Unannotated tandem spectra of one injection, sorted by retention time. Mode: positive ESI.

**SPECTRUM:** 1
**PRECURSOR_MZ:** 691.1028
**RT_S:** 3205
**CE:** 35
# Product m/z;Relative intensity %
270.113;55
271.119;41
272.235;21
391.145;24
513.014;18
514.434;17
529.244;19
540.328;20
558.360;40
646.135;19
659.611;18
666.574;17
672.424;100
673.573;48
$$$$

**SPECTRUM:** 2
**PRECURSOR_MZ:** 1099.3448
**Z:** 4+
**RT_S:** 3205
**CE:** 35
# Product m/z;Relative intensity %
893.586;22
1053.129;100
1072.593;44
1129.769;21
1132.927;78
1168.110;79
1185.696;64
1227.198;31
1235.307;77
1278.055;78
1326.963;39
1327.878;23
1364.905;74
1407.214;38
$$$$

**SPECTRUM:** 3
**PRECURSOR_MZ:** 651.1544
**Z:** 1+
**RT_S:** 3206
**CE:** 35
# Product m/z;Relative intensity %
271.081;100
272.168;12
433.106;5
519.147;60
520.224;14
565.134;5
$$$$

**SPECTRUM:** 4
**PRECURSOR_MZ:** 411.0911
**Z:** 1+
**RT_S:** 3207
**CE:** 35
# Product m/z;Relative intensity %
145.045;5
162.980;100
181.002;6
307.139;11
393.284;15
$$$$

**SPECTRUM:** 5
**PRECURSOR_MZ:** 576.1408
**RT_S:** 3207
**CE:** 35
# Product m/z;Relative intensity %
247.197;11
271.112;9
395.194;22
399.192;10
413.037;8
414.150;100
478.413;8
540.115;11
544.217;12
545.199;8
557.318;40
558.420;32
563.946;11
566.900;7
$$$$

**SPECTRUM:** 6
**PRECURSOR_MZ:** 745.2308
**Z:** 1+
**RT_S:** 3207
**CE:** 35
# Product m/z;Relative intensity %
271.112;100
433.199;39
565.215;5
583.224;9
726.201;4
727.461;6
$$$$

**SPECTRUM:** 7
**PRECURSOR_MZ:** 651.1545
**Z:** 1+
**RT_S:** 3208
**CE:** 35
# Product m/z;Relative intensity %
271.089;100
272.023;13
433.149;4
519.184;62
520.143;12
565.121;6
$$$$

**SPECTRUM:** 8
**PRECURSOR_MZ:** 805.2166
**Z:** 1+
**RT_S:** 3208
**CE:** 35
# Product m/z;Relative intensity %
271.068;86
433.146;10
519.217;100
557.165;12
$$$$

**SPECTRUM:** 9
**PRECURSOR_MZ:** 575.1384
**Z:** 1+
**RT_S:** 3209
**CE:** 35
# Product m/z;Relative intensity %
247.110;8
395.211;5
414.020;100
440.489;4
443.078;5
477.340;5
510.572;5
529.719;4
531.448;7
543.848;5
557.265;16
558.263;17
559.165;4
559.859;8
$$$$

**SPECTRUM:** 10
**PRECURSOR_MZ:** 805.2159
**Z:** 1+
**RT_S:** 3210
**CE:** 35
# Product m/z;Relative intensity %
271.075;73
433.152;10
519.201;100
557.289;7
$$$$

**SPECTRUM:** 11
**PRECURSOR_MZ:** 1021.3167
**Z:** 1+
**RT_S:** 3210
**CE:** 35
# Product m/z;Relative intensity %
519.136;64
726.775;9
727.462;16
773.137;17
778.164;13
858.563;17
887.378;9
890.031;39
939.197;21
957.142;15
974.515;11
975.310;100
980.461;17
1002.458;24
$$$$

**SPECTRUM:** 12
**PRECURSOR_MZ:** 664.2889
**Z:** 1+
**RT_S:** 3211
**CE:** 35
# Product m/z;Relative intensity %
207.018;6
353.138;13
371.158;7
389.298;4
487.350;5
499.260;12
500.276;7
517.407;81
535.294;100
571.471;17
589.386;30
628.367;16
645.624;9
646.317;58
$$$$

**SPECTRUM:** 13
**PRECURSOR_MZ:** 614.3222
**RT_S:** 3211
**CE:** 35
# Product m/z;Relative intensity %
289.318;4
308.184;5
364.275;6
437.363;7
449.368;27
467.279;100
539.496;6
569.468;11
570.310;7
595.397;17
596.410;22
$$$$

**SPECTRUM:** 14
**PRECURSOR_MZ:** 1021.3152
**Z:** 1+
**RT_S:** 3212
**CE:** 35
# Product m/z;Relative intensity %
439.212;8
519.201;41
691.331;21
727.331;45
773.106;10
778.156;44
858.345;22
890.126;54
939.055;16
957.274;19
974.759;21
975.364;100
1002.347;35
1003.376;12
$$$$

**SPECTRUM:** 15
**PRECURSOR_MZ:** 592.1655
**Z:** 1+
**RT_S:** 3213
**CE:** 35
# Product m/z;Relative intensity %
374.832;20
411.115;96
412.234;15
415.400;36
416.251;16
446.897;29
464.800;15
519.356;16
531.853;31
547.247;42
573.359;91
574.380;100
575.090;21
582.772;20
$$$$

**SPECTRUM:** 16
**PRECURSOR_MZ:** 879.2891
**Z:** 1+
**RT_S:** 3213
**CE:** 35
# Product m/z;Relative intensity %
271.140;43
301.187;7
433.229;7
519.144;100
549.207;5
613.293;6
631.366;10
860.794;18
861.467;32
$$$$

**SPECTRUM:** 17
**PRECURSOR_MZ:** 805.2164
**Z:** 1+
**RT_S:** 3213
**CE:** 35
# Product m/z;Relative intensity %
271.086;100
272.111;27
273.127;5
433.048;7
519.155;96
520.176;56
521.257;9
558.252;5
559.197;5
788.442;5
$$$$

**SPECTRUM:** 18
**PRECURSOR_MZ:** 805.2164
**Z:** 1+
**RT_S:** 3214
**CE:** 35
# Product m/z;Relative intensity %
271.095;89
272.087;26
433.100;9
519.197;100
520.188;42
521.176;10
558.253;4
559.310;4
$$$$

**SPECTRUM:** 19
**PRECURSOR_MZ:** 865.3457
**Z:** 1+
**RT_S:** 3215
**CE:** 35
# Product m/z;Relative intensity %
271.162;100
349.232;10
397.229;5
415.222;8
423.320;5
433.148;63
519.147;13
685.250;8
688.858;5
702.732;7
703.391;23
844.323;5
846.395;10
847.566;16
$$$$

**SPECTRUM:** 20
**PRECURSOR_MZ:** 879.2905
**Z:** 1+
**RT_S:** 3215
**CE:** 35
# Product m/z;Relative intensity %
271.121;70
301.160;8
313.162;5
433.065;7
519.200;100
549.163;6
595.457;5
613.301;19
630.755;4
631.457;5
843.461;4
860.147;8
861.315;67
$$$$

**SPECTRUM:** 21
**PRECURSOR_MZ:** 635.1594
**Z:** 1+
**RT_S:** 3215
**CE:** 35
# Product m/z;Relative intensity %
255.060;93
301.099;31
387.213;9
503.130;100
549.283;8
599.276;5
616.271;32
617.321;17
$$$$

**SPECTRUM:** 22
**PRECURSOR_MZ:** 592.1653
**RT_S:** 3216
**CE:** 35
# Product m/z;Relative intensity %
219.143;12
371.332;10
401.776;9
411.103;100
415.383;9
424.314;10
430.285;20
465.084;10
519.626;10
532.584;10
546.436;12
547.520;31
573.385;85
574.327;71
$$$$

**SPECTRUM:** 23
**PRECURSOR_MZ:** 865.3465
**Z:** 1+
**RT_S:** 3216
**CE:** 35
# Product m/z;Relative intensity %
271.158;100
313.263;8
433.081;68
519.241;12
685.286;8
703.362;29
779.304;8
820.121;5
846.642;15
847.543;5
$$$$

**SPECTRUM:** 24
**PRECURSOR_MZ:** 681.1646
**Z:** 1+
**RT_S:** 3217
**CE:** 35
# Product m/z;Relative intensity %
286.094;8
301.130;100
433.237;4
463.200;6
549.176;47
595.124;8
$$$$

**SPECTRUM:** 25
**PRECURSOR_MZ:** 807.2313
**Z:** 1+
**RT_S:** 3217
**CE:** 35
# Product m/z;Relative intensity %
271.060;78
272.094;10
433.115;9
519.193;100
520.175;19
559.254;7
$$$$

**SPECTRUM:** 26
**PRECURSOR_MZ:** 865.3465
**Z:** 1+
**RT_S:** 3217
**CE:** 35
# Product m/z;Relative intensity %
271.134;100
272.202;8
397.151;8
415.348;6
433.120;63
685.519;5
703.383;20
847.546;6
$$$$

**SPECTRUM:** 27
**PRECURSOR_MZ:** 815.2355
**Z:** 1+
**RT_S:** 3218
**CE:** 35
# Product m/z;Relative intensity %
271.110;77
433.177;5
519.148;100
567.290;8
683.200;4
728.994;5
796.640;8
797.417;7
$$$$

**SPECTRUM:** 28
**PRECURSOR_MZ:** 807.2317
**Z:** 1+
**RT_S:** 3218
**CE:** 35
# Product m/z;Relative intensity %
271.123;79
272.083;10
433.166;8
519.153;100
520.183;18
559.284;7
$$$$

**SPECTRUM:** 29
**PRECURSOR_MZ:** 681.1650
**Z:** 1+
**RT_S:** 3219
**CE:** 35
# Product m/z;Relative intensity %
286.077;9
301.120;100
463.181;6
549.178;51
595.061;7
$$$$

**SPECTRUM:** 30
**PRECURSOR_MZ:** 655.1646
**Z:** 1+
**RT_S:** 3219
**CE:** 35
# Product m/z;Relative intensity %
207.041;83
271.080;16
272.197;28
273.128;18
274.213;14
287.117;100
329.158;24
369.057;90
449.217;13
479.252;44
521.244;12
522.245;20
636.242;10
637.187;18
$$$$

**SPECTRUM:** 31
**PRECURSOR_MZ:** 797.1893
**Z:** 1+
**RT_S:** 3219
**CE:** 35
# Product m/z;Relative intensity %
271.080;74
433.185;9
475.188;5
519.261;100
549.107;8
651.345;5
$$$$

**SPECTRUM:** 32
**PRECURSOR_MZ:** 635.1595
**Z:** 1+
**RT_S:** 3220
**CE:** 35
# Product m/z;Relative intensity %
255.136;100
301.169;28
387.222;12
503.135;96
599.454;4
616.324;20
617.302;15
$$$$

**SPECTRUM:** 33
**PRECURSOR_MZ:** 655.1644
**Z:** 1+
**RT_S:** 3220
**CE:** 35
# Product m/z;Relative intensity %
207.120;89
271.104;12
272.072;21
273.088;16
274.093;10
287.093;91
329.119;15
369.033;100
395.224;9
449.176;9
479.285;43
522.275;23
636.434;17
637.278;23
$$$$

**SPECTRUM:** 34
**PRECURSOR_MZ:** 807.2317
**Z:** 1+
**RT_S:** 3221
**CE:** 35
# Product m/z;Relative intensity %
271.081;72
272.055;49
273.113;6
433.146;7
434.156;8
519.196;58
520.195;100
521.192;16
560.283;8
790.269;5
$$$$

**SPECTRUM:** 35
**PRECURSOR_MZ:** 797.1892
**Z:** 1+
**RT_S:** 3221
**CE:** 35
# Product m/z;Relative intensity %
271.074;69
433.087;8
519.260;100
651.147;7
711.131;4
$$$$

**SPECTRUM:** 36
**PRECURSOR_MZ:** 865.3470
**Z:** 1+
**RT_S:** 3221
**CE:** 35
# Product m/z;Relative intensity %
271.055;100
272.015;5
313.317;8
397.143;11
415.305;7
433.100;76
434.098;6
685.528;5
703.375;19
704.391;10
779.105;4
780.412;10
847.368;14
848.424;5
$$$$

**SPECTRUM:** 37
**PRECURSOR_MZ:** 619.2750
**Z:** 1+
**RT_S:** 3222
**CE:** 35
# Product m/z;Relative intensity %
271.194;11
273.183;4
299.275;4
315.187;11
329.233;14
487.212;7
583.281;8
586.343;5
601.212;100
$$$$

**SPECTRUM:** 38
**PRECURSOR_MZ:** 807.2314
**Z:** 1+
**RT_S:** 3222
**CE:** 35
# Product m/z;Relative intensity %
271.092;73
272.117;44
433.111;6
434.109;9
519.188;56
520.188;100
521.236;8
560.271;9
790.251;4
$$$$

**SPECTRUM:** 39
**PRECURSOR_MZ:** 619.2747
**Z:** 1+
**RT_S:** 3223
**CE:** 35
# Product m/z;Relative intensity %
271.154;10
273.231;5
299.252;4
315.271;9
329.142;17
487.277;6
601.222;100
$$$$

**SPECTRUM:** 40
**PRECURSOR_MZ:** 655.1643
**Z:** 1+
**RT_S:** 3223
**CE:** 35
# Product m/z;Relative intensity %
207.044;88
208.095;7
287.178;100
288.026;9
329.229;21
369.084;96
370.103;6
431.171;6
449.198;9
479.306;43
480.277;10
492.286;5
637.147;19
638.176;10
$$$$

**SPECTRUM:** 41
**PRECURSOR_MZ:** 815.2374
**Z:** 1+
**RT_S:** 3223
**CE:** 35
# Product m/z;Relative intensity %
271.132;79
272.168;4
313.099;6
433.131;12
511.656;4
519.219;100
565.262;9
567.360;7
652.550;5
664.997;4
676.438;5
683.062;6
796.715;13
797.513;8
$$$$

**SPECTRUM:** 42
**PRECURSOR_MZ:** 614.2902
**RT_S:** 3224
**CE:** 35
# Product m/z;Relative intensity %
289.142;17
434.258;14
449.361;21
467.314;59
479.229;19
527.422;35
539.491;10
551.470;14
569.436;100
570.511;26
577.798;11
595.436;72
596.397;57
597.558;25
$$$$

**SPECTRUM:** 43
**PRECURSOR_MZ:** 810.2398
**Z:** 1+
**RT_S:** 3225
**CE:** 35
# Product m/z;Relative intensity %
271.075;72
272.079;65
273.169;29
433.102;5
434.088;7
435.141;8
519.207;40
520.199;75
521.145;100
522.141;17
561.296;10
723.107;5
791.219;7
$$$$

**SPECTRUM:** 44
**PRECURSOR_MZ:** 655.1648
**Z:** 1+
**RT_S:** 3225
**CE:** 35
# Product m/z;Relative intensity %
207.031;94
208.059;6
287.092;98
288.212;6
329.107;20
351.194;5
369.071;100
370.159;6
395.193;7
449.147;7
479.299;41
480.323;8
637.215;17
638.247;7
$$$$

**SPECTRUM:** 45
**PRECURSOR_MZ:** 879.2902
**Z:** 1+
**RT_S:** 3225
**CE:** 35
# Product m/z;Relative intensity %
271.064;49
272.143;5
433.098;6
519.142;100
520.264;12
613.364;6
861.144;63
862.202;14
$$$$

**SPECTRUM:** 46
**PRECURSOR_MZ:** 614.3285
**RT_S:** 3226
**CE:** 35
# Product m/z;Relative intensity %
365.281;14
385.200;38
447.792;16
450.456;13
467.326;57
527.341;23
528.458;20
553.367;18
569.378;95
570.462;58
577.451;14
595.407;63
596.455;100
606.197;14
$$$$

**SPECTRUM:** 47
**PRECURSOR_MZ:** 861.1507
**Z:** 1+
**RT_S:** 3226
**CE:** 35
# Product m/z;Relative intensity %
312.984;27
342.988;17
485.994;25
487.120;25
498.105;35
529.186;26
573.159;24
668.278;16
774.220;69
775.230;100
816.164;17
817.184;35
842.096;82
843.168;73
$$$$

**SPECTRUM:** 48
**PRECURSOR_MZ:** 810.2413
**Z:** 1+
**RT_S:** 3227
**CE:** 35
# Product m/z;Relative intensity %
271.054;78
272.061;62
273.098;35
274.131;7
433.213;6
434.139;9
435.171;7
519.150;35
520.201;71
521.141;100
522.139;28
560.262;5
561.237;7
791.237;4
$$$$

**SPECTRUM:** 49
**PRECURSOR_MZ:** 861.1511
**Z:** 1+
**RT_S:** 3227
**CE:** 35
# Product m/z;Relative intensity %
325.229;20
343.089;24
469.064;20
486.163;18
487.137;24
498.134;40
505.165;19
529.167;28
573.150;28
774.182;70
775.239;100
816.709;26
842.184;41
843.282;94
$$$$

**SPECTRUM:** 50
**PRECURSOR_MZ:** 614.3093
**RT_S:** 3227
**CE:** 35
# Product m/z;Relative intensity %
365.331;40
385.184;39
386.425;20
434.281;19
467.459;39
527.308;41
569.233;100
569.904;18
570.525;49
578.595;24
582.801;29
595.423;96
596.410;75
604.637;23
$$$$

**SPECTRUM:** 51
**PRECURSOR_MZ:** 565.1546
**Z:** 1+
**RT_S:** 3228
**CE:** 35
# Product m/z;Relative intensity %
271.064;100
403.180;5
433.152;47
$$$$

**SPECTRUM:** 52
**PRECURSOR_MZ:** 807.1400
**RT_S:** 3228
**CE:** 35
# Product m/z;Relative intensity %
271.062;88
433.105;10
519.183;100
559.302;4
$$$$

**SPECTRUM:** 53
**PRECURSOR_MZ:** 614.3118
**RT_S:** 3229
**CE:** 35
# Product m/z;Relative intensity %
385.341;32
416.330;17
434.391;17
441.438;29
467.192;56
469.353;22
477.389;28
505.303;17
569.324;86
570.314;38
577.178;21
586.330;17
595.414;100
596.464;85
$$$$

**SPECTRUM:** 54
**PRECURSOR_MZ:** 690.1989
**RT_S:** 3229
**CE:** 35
# Product m/z;Relative intensity %
270.283;47
271.209;32
395.238;33
420.452;68
519.296;37
557.943;32
591.600;26
601.345;57
610.258;38
640.396;24
645.232;42
646.383;54
659.400;34
671.411;100
$$$$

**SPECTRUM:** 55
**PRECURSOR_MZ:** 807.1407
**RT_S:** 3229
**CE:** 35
# Product m/z;Relative intensity %
271.083;84
433.117;10
519.164;100
559.344;6
$$$$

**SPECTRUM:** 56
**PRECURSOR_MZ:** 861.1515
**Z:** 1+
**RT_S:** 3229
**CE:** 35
# Product m/z;Relative intensity %
313.082;25
469.145;23
487.119;33
505.136;17
529.019;44
572.694;18
573.352;25
655.260;20
669.183;15
775.231;100
776.243;26
817.147;35
843.179;98
844.131;31
$$$$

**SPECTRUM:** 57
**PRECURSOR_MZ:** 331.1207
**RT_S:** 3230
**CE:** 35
# Product m/z;Relative intensity %
209.091;15
243.025;6
267.122;16
285.163;100
313.077;65
$$$$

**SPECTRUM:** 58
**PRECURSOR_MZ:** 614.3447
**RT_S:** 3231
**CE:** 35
# Product m/z;Relative intensity %
385.359;28
406.221;21
407.127;20
448.654;21
449.825;22
467.311;42
469.273;23
477.248;18
479.131;16
483.034;17
569.390;100
570.444;49
595.450;76
596.236;66
$$$$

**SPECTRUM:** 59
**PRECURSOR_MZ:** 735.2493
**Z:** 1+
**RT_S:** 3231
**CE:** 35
# Product m/z;Relative intensity %
215.235;13
271.098;100
295.054;15
353.299;12
433.249;61
543.159;9
573.143;9
573.768;9
619.197;10
690.834;42
702.402;7
707.557;12
717.086;23
726.409;22
$$$$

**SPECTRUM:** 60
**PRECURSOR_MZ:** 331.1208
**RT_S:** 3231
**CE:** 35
# Product m/z;Relative intensity %
209.129;11
243.111;6
266.976;15
285.078;100
313.079;81
$$$$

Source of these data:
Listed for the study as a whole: Petroselinum crispum, blank sample
Acquired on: LTQ-FT (Thermo Fisher Scientific)
This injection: cultivar: Paramount; tissue: shoot; organism: Petroselinum crispum; treatment: cultivation shelf grown
Project: LC-MS analysis of parsley
Repository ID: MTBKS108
